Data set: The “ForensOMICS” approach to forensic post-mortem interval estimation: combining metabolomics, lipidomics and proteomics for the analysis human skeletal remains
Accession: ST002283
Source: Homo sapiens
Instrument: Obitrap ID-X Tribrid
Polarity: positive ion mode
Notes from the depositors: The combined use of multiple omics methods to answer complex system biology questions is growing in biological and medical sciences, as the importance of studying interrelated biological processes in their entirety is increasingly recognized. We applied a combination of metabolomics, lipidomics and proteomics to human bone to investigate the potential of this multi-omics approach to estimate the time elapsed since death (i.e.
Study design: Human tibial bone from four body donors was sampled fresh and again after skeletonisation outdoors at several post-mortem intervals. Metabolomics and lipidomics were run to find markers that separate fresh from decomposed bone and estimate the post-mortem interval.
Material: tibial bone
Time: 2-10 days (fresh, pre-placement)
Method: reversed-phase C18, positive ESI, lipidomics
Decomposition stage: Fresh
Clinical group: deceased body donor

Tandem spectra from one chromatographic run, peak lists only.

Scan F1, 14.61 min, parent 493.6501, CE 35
strong (>30%): 83.9214 89.0596 133.0861 227.9059 255.3075 390.8333 443.5357

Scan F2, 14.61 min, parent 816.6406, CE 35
strong (>30%): 89.0596 118.9865 140.1167 157.0568 208.0800 343.0939 474.7469 509.0623 521.4591 547.4705 589.6917 704.5583

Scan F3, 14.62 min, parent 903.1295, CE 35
strong (>30%): 603.5340
medium (5-30%): 604.5391
weak (<5%): 95.0853 97.1009 121.1007 135.1161 265.2523 433.2490 601.5156 602.5232 603.4553 603.4666 603.6179 605.5450

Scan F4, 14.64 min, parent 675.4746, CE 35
strong (>30%): 89.0595 133.0854 340.9557 378.0784 429.0228 454.8699 502.8211

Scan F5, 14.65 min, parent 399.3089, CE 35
strong (>30%): 399.3082
medium (5-30%): 129.0543 132.1032 146.9585 200.8030 204.7753 238.1623 261.1671 282.0041 296.2938

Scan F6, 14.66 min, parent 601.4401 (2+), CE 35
strong (>30%): 133.0857 173.4613
medium (5-30%): 177.1121 183.0649 193.0412 221.1379 262.4324 277.1979 340.5325 417.2589 435.3413 474.5681 528.7684 939.3705

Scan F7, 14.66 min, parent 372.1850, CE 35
strong (>30%): 372.1847
medium (5-30%): 89.0594 106.0648 133.0854 166.8427 177.1120 211.2195 252.9784 283.2624 327.2025

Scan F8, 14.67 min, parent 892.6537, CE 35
strong (>30%): 107.9821 133.0859 135.0137 145.8353 173.0335 242.7402 360.7179 393.3845 476.2988 518.4333 562.0466 575.5031 577.5198 663.7905

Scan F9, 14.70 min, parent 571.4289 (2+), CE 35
strong (>30%): 133.0856 173.4590 573.3635
medium (5-30%): 134.0891 135.0898 177.1120 182.8278 221.1380 255.4621 371.2288 384.8608 433.1263 555.4342 941.1849

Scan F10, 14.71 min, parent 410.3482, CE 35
strong (>30%): 75.9605 80.9477 89.0597 105.1125 133.0856 138.8697 142.0544 180.9242 190.8290 195.1227 283.8738 396.1674 398.4036

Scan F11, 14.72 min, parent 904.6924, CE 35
strong (>30%): 109.1011 144.1723 179.8059 235.9576 300.9511 353.9103 445.3458 449.2550 513.5532 605.5427 752.2840 819.2752 853.6970

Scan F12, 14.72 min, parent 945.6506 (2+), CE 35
strong (>30%): 173.4608
medium (5-30%): 176.9788 273.3917 300.4138 314.7092 394.8817 437.7161 453.5605 764.9331 794.2107 965.8713 1325.6648 1336.7233 1478.2592

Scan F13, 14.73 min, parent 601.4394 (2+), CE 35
strong (>30%): 133.0856 147.3588 173.4578
medium (5-30%): 123.2396 147.3289 147.3483 147.3683 147.3783 198.5712 263.5549 266.8526 539.2214 863.2047 888.7679

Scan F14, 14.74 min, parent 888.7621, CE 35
strong (>30%): 133.0856 254.2576 277.2154 332.6770 367.6683 509.8181 512.9277 567.4684 575.5005 589.4782 615.4994 734.7958 814.7339 837.8494

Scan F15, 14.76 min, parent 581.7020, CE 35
strong (>30%): 77.0100 89.0595 101.0504 133.0858 204.0792 214.0559 357.1182 414.2821 498.1193

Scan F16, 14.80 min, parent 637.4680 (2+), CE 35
strong (>30%): 173.4586
medium (5-30%): 173.4679 244.2689 266.5542 299.0624 339.2895 340.2922 452.3886 476.0383 562.9859 604.5366 639.5599 1157.9520 1208.9843

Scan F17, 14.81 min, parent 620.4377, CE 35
strong (>30%): 89.0596 133.0858 165.0906 227.2005 277.2162 603.4100 620.4400
medium (5-30%): 87.0440 184.7837 198.8191 402.3799 466.8879

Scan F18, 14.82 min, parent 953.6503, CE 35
strong (>30%): 133.0858 136.1621 430.4562 465.8385 502.1652 841.5626 919.6307

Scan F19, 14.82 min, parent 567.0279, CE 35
strong (>30%): 89.0595 133.0855 161.9685 371.6584 375.4433 517.8394

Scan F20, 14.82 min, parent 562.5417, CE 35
strong (>30%): 89.0595 133.0857 177.1117 195.1222 455.1248 517.4622 562.5335
medium (5-30%): 96.9580 97.9079 340.8378 345.9345 404.3615 502.2092 509.1125

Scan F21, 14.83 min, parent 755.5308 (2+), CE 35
strong (>30%): 173.4612 757.7267
medium (5-30%): 131.8291 133.0854 171.3375 188.7264 227.6953 242.7069 412.9147 444.2776 494.3117 725.0530 800.7301 1428.4220

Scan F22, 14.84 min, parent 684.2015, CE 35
strong (>30%): 89.0595 133.0858 355.0699 429.0870 658.6887 667.5361

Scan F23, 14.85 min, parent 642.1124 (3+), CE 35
strong (>30%): 173.4632
medium (5-30%): 165.9832 173.4537 177.1117 204.9018 221.1377 241.2159 294.2123 407.2701 415.2535 464.5478 625.5153 1486.2498 1553.3383

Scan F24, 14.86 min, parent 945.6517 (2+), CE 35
strong (>30%): 173.4639
medium (5-30%): 173.4548 202.6800 204.9588 219.2635 289.2542 297.8969 434.0606 529.8929 582.1823 615.2162 671.9985 748.9711 1876.9467

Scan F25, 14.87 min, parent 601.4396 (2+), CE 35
strong (>30%): 133.0857 173.4551 173.4646 177.1120
medium (5-30%): 178.1155 221.1376 234.1600 243.8519 257.0092 285.8243 304.3854 551.5895 850.9430 1142.9867

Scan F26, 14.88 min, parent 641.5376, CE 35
strong (>30%): 89.0595 133.0859 177.1111 584.5414
medium (5-30%): 78.0108 89.0956 129.9230 212.2261 305.2591 338.1433 371.7959 459.2983 461.0131

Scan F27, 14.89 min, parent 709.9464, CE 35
strong (>30%): 89.0602 383.1442 439.2068 440.2096 495.2701 496.2731 608.4002 664.4625
medium (5-30%): 133.0863 327.0792 328.0809 384.1475 552.3340 665.4662

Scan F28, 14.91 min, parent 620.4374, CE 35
strong (>30%): 89.0595 133.0860 138.0308 227.2006 277.2158 372.4401 603.4105 620.4399
medium (5-30%): 96.0575 251.8667 333.6653 374.1649 496.4886 598.4171

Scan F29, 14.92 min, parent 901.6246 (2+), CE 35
strong (>30%): 603.5337
medium (5-30%): 173.4635 604.5377
weak (<5%): 173.4543 216.4705 265.2541 556.1101 601.5194 605.5428 718.6008 885.7742 1121.0128 1468.1788 1776.1650

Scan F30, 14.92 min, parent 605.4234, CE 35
strong (>30%): 605.4230
medium (5-30%): 75.8991 83.9863 114.0312 148.9689 196.9205 315.0571 450.4709
